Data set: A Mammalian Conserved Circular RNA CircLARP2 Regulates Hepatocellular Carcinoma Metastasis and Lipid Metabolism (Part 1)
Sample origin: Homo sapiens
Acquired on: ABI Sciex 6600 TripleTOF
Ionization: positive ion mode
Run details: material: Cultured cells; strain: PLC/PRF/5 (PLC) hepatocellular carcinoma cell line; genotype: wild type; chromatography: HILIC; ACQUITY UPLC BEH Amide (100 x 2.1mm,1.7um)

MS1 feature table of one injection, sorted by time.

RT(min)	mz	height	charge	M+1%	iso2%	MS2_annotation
0.39	475.296	5.1e4	-	-	-
0.45	663.454	3.9e6	1	44	8
0.45	607.389	4.4e5	1	38	10
0.45	801.549	1.6e5	1	48	13
0.45	680.476	1.0e5	1	42	9
0.45	536.163	8.3e4	1	49	36
0.45	551.326	8.0e4	1	45	10
0.45	463.444	7.9e4	-	-	-
0.45	647.455	7.4e4	1	44	-
0.45	610.179	3.6e4	1	52	27
0.45	723.516	3.0e4	1	37	-
0.45	708.507	2.8e4	1	56	15
0.45	684.200	2.6e4	-	-	-
0.45	740.545	2.3e4	1	50	-
0.45	685.196	2.2e4	1	62	33
0.45	495.261	2.2e4	1	32	-
0.46	219.174	1.5e6	1	14	1
0.46	473.315	1.5e5	1	38	-
0.46	637.303	9.4e4	1	43	9
0.46	415.041	6.0e4	1	26	-
0.46	391.281	5.8e4	1	30	-
0.46	417.251	2.2e4	-	-	-
0.47	358.978	7.1e5	1	18	59
0.47	149.022	1.7e5	1	11	-
0.47	205.085	1.1e5	-	-	-
0.47	279.157	7.1e4	1	19	-
0.47	327.007	6.3e4	1	33	-
0.47	362.970	5.8e4	1	19	-
0.47	253.976	4.9e4	-	-	-
0.47	210.953	3.7e4	-	-	-
0.47	116.052	2.2e4	-	-	-
0.47	212.952	2.1e4	-	-	-
0.48	512.500	7.7e4	1	38	-
0.48	167.069	5.3e4	-	-	-
0.48	195.101	5.0e4	-	-	-
0.48	540.529	4.9e4	1	35	-
0.48	361.984	4.8e4	-	-	-
0.50	338.341	3.5e6	1	19	-
0.50	376.259	1.8e6	-	-	-
0.50	393.284	2.8e5	1	26	-
0.50	321.311	9.8e4	1	24	-
0.50	209.150	4.3e4	-	-	-
0.50	378.264	4.0e4	-	-	-
0.50	366.372	3.3e4	1	27	-
0.50	227.162	3.2e4	-	-	-
0.50	312.322	2.1e4	-	-	-
0.51	282.278	2.7e6	1	16	-
0.51	228.194	2.9e5	1	16	-	C13H26NO2+
0.51	226.179	2.1e5	-	-	-	C13H24NO2+
0.51	485.286	2.0e5	1	34	8
0.51	284.291	1.7e5	-	-	-
0.51	244.189	1.4e5	1	19	-	C13H26NO3+
0.51	398.238	1.3e5	1	25	-
0.51	310.310	1.0e5	-	-	-
0.51	421.316	5.6e4	-	-	-
0.51	263.237	5.4e4	1	14	-
0.51	208.168	4.9e4	-	-	-
0.51	211.168	4.6e4	-	-	-
0.51	191.140	4.1e4	1	17	-
0.51	173.133	4.0e4	1	16	-
0.51	193.158	3.8e4	1	18	-
0.51	198.184	3.6e4	-	-	-
0.51	247.239	3.3e4	1	18	-
0.51	175.146	3.1e4	-	-	-
0.51	507.265	3.0e4	-	-	-
0.51	502.312	2.9e4	-	-	-
0.51	311.309	2.6e4	-	-	-
0.51	685.428	2.5e4	1	49	-
0.51	133.100	2.4e4	-	-	-
0.51	163.148	2.3e4	-	-	-
0.52	341.305	1.3e6	1	20	3
0.52	280.263	2.6e5	1	21	-
0.52	359.314	2.3e5	1	23	4
0.52	256.262	2.0e5	1	20	-
0.52	331.283	1.2e5	1	24	-
0.52	267.267	1.2e5	1	28	-	C18H35O+
0.52	217.106	6.6e4	-	-	-
0.52	352.317	6.6e4	1	25	-
0.52	354.332	4.1e4	1	37	-
0.52	109.100	3.7e4	-	-	-
0.52	155.105	3.5e4	-	-	-
0.52	249.256	3.0e4	-	-	-
0.52	319.296	2.3e4	-	-	-
0.52	188.126	2.3e4	-	-	-
0.52	356.346	2.1e4	-	-	-
0.53	313.273	8.4e5	1	19	-
0.53	355.283	3.1e5	-	-	-
0.53	336.324	2.0e5	1	20	-
0.53	239.236	7.3e4	-	-	-
0.53	328.318	6.7e4	-	-	-
0.53	298.273	4.4e4	-	-	-
0.53	258.243	4.3e4	-	-	-
0.53	395.273	4.2e4	-	-	-
0.53	200.201	3.4e4	-	-	-
0.53	225.139	2.5e4	-	-	-
0.54	272.258	3.2e5	-	-	-	C16H34NO2+
0.54	355.061	2.4e5	-	-	-
0.54	300.288	1.1e5	-	-	-
0.54	265.254	7.1e4	-	-	-
0.54	254.247	6.8e4	-	-	-
